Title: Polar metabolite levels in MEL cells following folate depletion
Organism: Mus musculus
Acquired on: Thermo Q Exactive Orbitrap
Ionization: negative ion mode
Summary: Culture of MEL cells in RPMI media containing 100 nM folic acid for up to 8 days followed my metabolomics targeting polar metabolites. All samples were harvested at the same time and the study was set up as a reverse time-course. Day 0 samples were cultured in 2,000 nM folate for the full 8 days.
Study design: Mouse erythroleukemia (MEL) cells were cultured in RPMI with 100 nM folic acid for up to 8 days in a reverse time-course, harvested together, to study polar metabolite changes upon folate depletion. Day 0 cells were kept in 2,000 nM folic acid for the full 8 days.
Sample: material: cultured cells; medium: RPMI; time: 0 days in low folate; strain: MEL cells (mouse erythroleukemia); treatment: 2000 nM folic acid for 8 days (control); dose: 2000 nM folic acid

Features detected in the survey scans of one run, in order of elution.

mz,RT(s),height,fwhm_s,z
217.036,383,7.8e4,37,-
124.988,383,7.5e4,26,-
363.022,383,6.7e4,30,-
226.182,383,4.5e4,7,-
307.049,385,5.6e5,29,-
401.059,385,3.7e5,32,1
214.120,385,3.5e5,23,-
355.053,385,2.2e5,45,-
114.025,385,1.2e5,37,-
517.213,385,1.1e5,29,-
144.007,385,1.1e5,24,-
127.999,385,8.8e4,33,-
130.999,385,6.7e4,25,-
396.350,385,5.1e4,46,-
164.057,385,4.4e4,9,-
274.021,385,3.7e4,12,-
226.013,386,1.8e5,78,-
382.064,386,1.8e5,36,-
89.003,386,1.4e5,10,-
127.004,386,1.3e5,24,-
218.031,386,1.3e5,27,-
387.020,386,1.2e5,40,-
384.030,386,1.1e5,26,-
503.197,386,9.4e4,20,-
457.176,386,7.0e4,39,-
372.027,386,6.0e4,37,-
103.040,386,4.8e4,6,-
210.034,386,4.0e4,10,-
116.983,388,1.8e5,20,-
382.036,388,1.5e5,26,-
181.013,388,1.3e5,58,-
250.057,388,1.1e5,42,-
251.041,388,8.6e4,23,-
408.061,388,8.4e4,20,-
389.054,388,6.7e4,29,-
238.128,388,5.8e4,20,-
343.030,388,5.6e4,33,-
155.072,388,4.9e4,25,-
340.205,388,4.4e4,22,-
196.867,388,3.6e4,13,-
